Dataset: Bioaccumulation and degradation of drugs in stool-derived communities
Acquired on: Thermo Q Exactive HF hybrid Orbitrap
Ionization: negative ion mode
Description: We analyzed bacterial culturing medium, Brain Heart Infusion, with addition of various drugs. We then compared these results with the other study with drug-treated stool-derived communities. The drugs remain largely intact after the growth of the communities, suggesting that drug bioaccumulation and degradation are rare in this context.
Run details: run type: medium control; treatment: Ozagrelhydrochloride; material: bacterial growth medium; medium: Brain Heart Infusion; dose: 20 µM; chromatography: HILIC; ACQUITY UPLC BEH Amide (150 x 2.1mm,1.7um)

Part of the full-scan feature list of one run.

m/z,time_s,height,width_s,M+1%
152.996,26,1.5e5,4,-
377.044,26,1.5e5,2,-
175.002,26,1.5e5,3,-
319.003,26,1.5e5,4,-
263.035,26,1.4e5,3,-
349.867,26,1.4e5,4,-
217.013,26,1.3e5,4,-
109.010,26,1.3e5,2,-
351.028,26,1.3e5,2,-
183.848,26,1.1e6,2,-
185.845,26,9.4e5,2,-
102.948,26,6.7e5,9,-
336.859,26,6.4e5,2,-
252.948,26,3.8e5,2,-
239.997,26,3.6e5,2,-
299.919,26,3.2e5,3,-
144.943,26,2.1e5,10,-
204.993,26,1.9e5,2,-
165.066,26,1.6e5,3,-
87.924,26,1.5e5,10,-
263.083,26,1.3e5,2,-
213.070,27,1.1e6,3,-
162.055,27,9.7e5,7,-
175.061,27,9.3e5,3,-
128.948,27,8.7e5,2,-
167.046,27,3.5e5,2,-
165.019,27,3.4e5,3,-
137.035,27,1.9e5,11,-
119.975,27,1.9e5,2,-
386.841,27,1.7e5,2,-
189.931,27,1.5e5,9,-
233.970,27,1.4e5,6,-
214.050,27,1.3e5,5,-
130.943,27,1.0e6,3,-
187.861,27,1.0e6,3,-
255.822,27,9.0e5,3,-
257.819,27,8.3e5,3,-
187.941,27,6.6e5,11,-
189.858,27,6.4e5,3,-
173.926,27,5.0e5,3,-
164.836,27,4.2e5,5,-
180.899,27,4.1e5,4,-
197.808,27,3.5e5,2,-
248.922,27,2.3e5,2,-
195.811,27,2.2e5,3,-
129.936,27,2.2e5,3,-
136.909,27,2.2e5,3,-
139.006,27,2.1e5,2,-
214.880,27,1.9e5,2,-
292.107,27,1.7e5,2,-
229.937,27,1.7e5,11,-
127.952,27,1.5e5,2,-
182.896,27,1.4e5,3,-
199.805,27,1.3e5,2,-
317.830,27,1.3e5,2,-
172.867,27,1.3e5,4,-
94.994,28,1.2e6,4,-
242.013,28,6.3e5,3,-
232.931,28,3.1e5,11,-
151.051,28,2.8e5,3,-
129.019,28,2.7e5,4,-
99.925,28,2.7e5,3,-
225.061,28,2.2e5,14,-
259.816,28,2.2e5,3,-
315.833,28,2.0e5,2,-
128.959,28,2.0e5,5,-
377.086,28,1.8e5,3,-
362.876,28,1.7e5,5,-
170.870,28,1.7e5,5,-
221.903,28,1.6e5,6,-
277.062,28,1.6e5,2,-
146.965,28,3.8e5,3,-
240.911,28,2.6e5,3,-
117.928,28,2.1e5,3,-
119.946,28,1.9e5,3,-
204.028,28,1.8e5,2,-
167.931,28,1.8e5,3,-
102.956,28,1.8e5,2,-
101.933,28,1.7e5,12,-
359.087,28,1.6e5,2,-
217.029,28,1.5e5,6,-
129.975,28,1.3e5,2,-
231.089,28,1.3e6,6,11
214.087,28,1.3e6,2,17
222.113,28,5.4e5,2,-
215.033,28,4.2e5,4,-
198.150,28,3.6e5,2,-
140.985,28,2.9e5,4,-
256.192,28,2.8e5,2,-
421.187,28,2.2e5,3,-
210.113,28,1.5e5,8,-
208.098,29,1.1e6,2,13
184.134,29,7.9e5,2,-
189.040,29,5.3e5,4,-
152.071,29,2.7e5,3,-
198.059,29,2.2e5,2,-
274.109,29,1.5e5,8,-
159.102,29,1.3e6,3,9
138.055,29,1.2e6,3,-
313.177,29,1.1e6,2,13
276.124,29,9.4e5,2,14
228.160,29,9.0e5,2,15
173.081,29,8.8e5,2,-
172.080,29,8.8e5,2,-
112.040,29,4.1e5,2,-
194.082,29,4.0e5,3,19
170.118,29,3.2e5,2,-
171.066,29,2.4e5,6,-
216.070,29,1.7e5,2,-
284.114,29,1.7e5,2,-
134.864,29,1.3e5,8,-
349.154,29,1.3e5,2,-
226.108,30,9.1e5,3,13
260.097,30,6.6e5,2,-
158.064,30,3.6e5,2,-
262.109,30,3.6e5,3,-
182.118,30,3.5e5,3,-
128.107,30,3.3e5,3,-
256.098,30,3.2e5,3,-
285.071,30,2.6e5,2,-
154.050,30,2.6e5,6,-
258.052,30,2.5e5,2,-
169.050,30,2.5e5,2,-
206.064,30,2.4e5,3,-
325.176,30,2.1e5,2,-
369.167,30,1.9e5,2,-
266.140,30,1.5e5,2,-
352.224,30,1.5e5,3,-
201.090,30,1.4e5,3,-
255.088,30,1.3e5,3,-
239.140,30,1.1e6,4,16
214.145,30,1.1e6,2,-
268.081,30,1.0e6,3,11
401.193,30,6.3e5,2,-
115.039,30,5.5e5,3,-
300.018,30,4.3e5,3,-
283.076,30,4.2e5,2,-
248.093,30,3.1e5,3,-
325.966,30,2.8e5,2,-
500.262,30,2.6e5,2,-
332.136,30,2.3e5,3,-
423.175,30,2.3e5,3,-
242.082,30,2.3e5,3,-
186.040,30,2.2e5,2,-
157.086,30,2.2e5,3,-
380.157,30,2.1e5,2,-
125.060,30,1.7e5,2,-
310.986,30,1.6e5,3,-
335.138,30,1.5e5,2,-
413.154,30,1.3e5,3,-
233.043,30,1.3e5,3,-
226.054,30,1.3e5,3,-
329.021,30,1.3e5,3,-
262.145,30,8.1e5,3,15
145.086,30,5.7e5,3,-
212.093,30,5.1e5,4,-
341.021,30,4.7e5,3,21
130.032,30,3.4e5,5,-
168.102,30,2.3e5,6,-
353.101,30,1.6e5,2,-
336.068,30,1.5e5,2,-
347.162,30,1.5e5,3,-
327.963,30,1.5e5,2,-
139.039,30,1.4e5,4,-
355.020,30,1.4e5,17,-
183.066,30,1.4e5,4,-
435.177,30,1.3e5,2,-
98.024,31,1.2e6,1,-
190.087,31,7.2e5,6,-
401.230,31,6.9e5,2,28
153.022,31,5.0e5,2,-
244.098,31,4.3e5,5,-
269.060,31,2.5e5,3,-
248.129,31,2.4e5,3,-
239.997,31,2.4e5,3,-
268.117,31,2.4e5,3,-
387.178,31,2.4e5,3,-
435.214,31,1.6e5,2,-
341.136,31,1.5e5,2,-
172.061,31,1.0e6,2,-
314.123,31,2.8e5,3,-
387.214,31,2.4e5,3,-
236.105,31,2.1e5,3,-
201.113,31,2.0e5,3,-
237.124,31,1.8e5,10,-
246.117,31,1.3e5,3,-
343.049,32,1.1e6,2,-
128.948,32,9.7e5,2,-
285.146,32,7.5e5,6,18
199.058,32,4.0e5,4,-
194.997,32,4.0e5,3,-
370.068,32,3.6e5,2,-
345.046,32,2.6e5,2,-
256.119,32,2.3e5,3,-
388.225,32,1.6e5,4,-
79.956,32,1.4e5,4,-
181.061,32,1.3e5,6,-
139.003,32,8.4e5,1,-
225.124,32,8.1e5,5,18
157.050,32,7.0e5,3,-
255.172,32,6.6e5,5,-
152.035,32,5.0e5,4,-
230.082,32,4.2e5,8,-
178.051,32,3.4e5,5,-
259.192,32,3.3e5,2,-
435.032,32,3.3e5,2,-
391.034,32,3.3e5,2,-
269.114,32,3.2e5,7,-
119.975,32,2.8e5,2,-
194.046,32,2.4e5,8,-
232.101,32,2.4e5,4,-
231.160,32,2.3e5,3,-
269.187,32,2.3e5,4,-
127.951,32,2.1e5,2,-
267.135,32,2.0e5,7,-
289.156,32,2.0e5,7,-
199.097,32,1.8e5,3,-
196.098,32,1.6e5,7,-
272.114,32,1.6e5,5,-
302.140,32,1.6e5,6,-
241.119,32,1.5e5,8,-
272.133,32,1.5e5,5,-
162.982,32,1.3e5,26,-
354.240,33,7.7e5,4,21
224.093,33,5.8e5,6,-
110.024,33,5.4e5,2,-
93.034,33,4.7e5,2,-
214.072,33,4.5e5,7,-
177.040,33,4.4e5,4,-
124.040,33,3.6e5,9,-
253.002,33,3.2e5,2,-
213.994,33,3.1e5,3,-
273.125,33,3.0e5,4,-
253.119,33,2.8e5,3,-
297.146,33,2.4e5,6,-
299.919,33,2.3e5,8,-
272.000,33,1.9e5,3,-
396.214,33,1.8e5,5,-
194.988,33,1.8e5,27,-
223.109,33,1.7e5,12,-
464.163,33,1.7e5,3,-
97.065,33,1.6e5,2,-
250.120,33,1.5e5,3,-
232.065,33,1.4e5,5,-
114.092,33,1.4e5,7,-
230.140,33,1.3e5,3,-
238.108,33,1.3e6,6,15
230.996,33,4.9e5,4,-
329.233,33,3.7e5,3,-
512.148,33,3.3e5,2,-
188.897,33,3.3e5,2,-
299.198,33,2.8e5,3,-
340.224,33,2.7e5,5,-
143.034,33,2.6e5,5,-
358.166,33,2.6e5,7,-
241.156,33,2.4e5,7,-
292.119,33,2.3e5,5,-
216.088,33,2.2e5,5,-
139.006,33,2.1e5,3,-
182.045,33,2.1e5,3,-
157.067,33,2.1e5,3,-
322.177,33,1.9e5,6,-
190.894,33,1.9e5,2,-
466.160,33,1.6e5,4,-
396.251,33,1.4e5,4,-
203.129,33,1.4e5,3,-
283.130,33,4.1e5,5,-
131.042,33,3.0e5,3,-
309.146,33,2.9e5,4,-
355.128,33,2.6e5,3,-
256.131,33,2.4e5,4,-
254.103,33,2.1e5,14,-
239.104,33,1.7e5,7,-
188.986,33,1.6e5,8,-
242.103,33,1.5e5,4,-
202.929,33,1.5e5,4,-
123.056,33,1.5e5,2,-
211.109,33,1.4e5,8,-
154.070,33,1.4e5,4,-
182.028,33,1.3e5,3,-
242.013,34,7.3e5,4,-
126.019,34,6.9e5,2,-
173.081,34,6.2e5,5,-
330.135,34,4.5e5,3,-
71.013,34,2.9e5,5,-
143.071,34,2.1e5,8,-
339.156,34,2.0e5,6,-
245.093,34,1.7e5,3,-
319.166,34,1.3e5,12,-
95.024,34,8.8e5,4,-
285.182,34,8.1e5,3,16
250.109,34,4.9e5,3,-
421.187,34,2.5e5,3,-
131.097,34,2.4e5,6,-
252.948,34,1.9e5,3,-
437.291,34,1.8e5,3,-
244.119,34,1.6e5,14,-
341.111,34,1.6e5,5,-
271.130,35,8.7e5,7,-
61.987,35,8.0e5,3,-
153.030,35,7.6e5,2,-
167.034,35,7.0e5,4,-
197.045,35,6.5e5,7,10
166.050,35,3.7e5,6,-
249.153,35,2.4e5,6,-
309.125,35,1.9e5,5,-
109.040,35,1.8e5,5,-
321.148,35,1.6e5,8,-
305.151,35,1.4e5,6,-
167.931,35,1.4e5,4,-
228.124,35,8.1e5,5,14
182.009,35,6.5e5,5,-
275.140,35,6.2e5,4,-
216.980,35,5.6e5,4,-
205.073,35,4.4e5,5,-
185.042,35,3.9e5,3,-
273.088,35,3.3e5,6,-
199.978,35,3.2e5,4,-
138.019,35,3.1e5,4,-
207.051,35,2.8e5,5,-
143.051,35,2.7e5,3,-
219.089,35,1.9e5,6,-
249.008,35,1.8e5,2,-
258.098,35,1.7e5,4,-
286.141,35,1.6e5,7,-
131.045,35,1.5e5,6,-
233.049,35,1.5e5,4,-
182.082,35,1.3e5,10,-
385.160,35,1.3e5,7,-
271.167,35,9.0e5,7,-
255.129,35,7.9e5,9,-
110.957,35,7.7e5,1,-
257.984,35,2.1e5,3,-
315.099,35,1.9e5,5,-
206.951,35,1.7e5,3,-
208.061,35,1.6e5,8,-
179.046,35,1.3e5,4,-
264.019,36,1.9e5,11,-
71.049,36,1.5e5,4,-
260.970,36,1.1e6,3,-
229.033,36,9.4e5,3,-
323.099,36,7.1e5,2,-
159.066,36,5.2e5,4,-
174.059,36,4.4e5,7,-
279.109,36,3.8e5,3,-
333.028,36,2.8e5,2,-
199.072,36,2.8e5,3,-
317.172,36,2.7e5,5,-
301.974,36,2.6e5,2,-
274.093,36,2.5e5,6,-
202.072,36,2.5e5,6,-
377.018,36,2.3e5,2,-
345.080,36,2.2e5,2,-
184.043,36,1.9e5,6,-
250.942,36,1.7e5,3,-
278.104,36,1.6e5,9,-
289.974,36,1.5e5,3,-
197.022,36,1.4e5,3,-
295.130,36,1.4e5,9,-
326.209,36,1.3e5,6,-
382.199,37,1.4e6,7,21
257.114,37,7.2e5,5,-
244.029,37,2.8e5,4,-
108.045,37,2.5e5,6,-
283.166,37,2.3e5,8,-
123.019,37,2.0e5,4,-
186.023,37,1.3e6,4,6
142.032,37,1.2e6,4,-
220.098,37,6.7e5,6,18
228.033,37,5.4e5,7,-
295.086,37,4.9e5,3,-
113.006,37,3.1e5,8,-
128.071,37,3.0e5,6,-
421.162,37,2.8e5,2,-
212.039,37,2.5e5,5,-
240.086,37,2.3e5,4,-
451.293,37,2.2e5,7,-
334.151,37,1.9e5,3,-
519.226,37,1.7e5,2,-
216.124,37,1.6e5,9,-
535.257,37,1.6e5,5,-
217.072,37,1.5e5,6,-
297.083,37,1.4e5,3,-
227.104,37,1.4e5,11,-
353.025,37,1.4e5,11,-
140.071,37,1.4e5,13,-
187.108,37,1.4e5,3,-
202.965,38,5.4e5,3,-
180.981,38,4.6e5,8,-
198.077,38,4.0e5,6,-
171.027,38,3.7e5,2,-
303.156,38,3.5e5,6,-
262.109,38,3.5e5,7,-
185.962,38,3.2e5,3,-
127.000,38,2.8e5,5,-
245.097,38,2.4e5,4,-
323.014,38,1.8e5,28,-
371.144,38,1.6e5,5,-
175.097,38,1.6e5,6,-
111.957,38,1.5e5,6,-
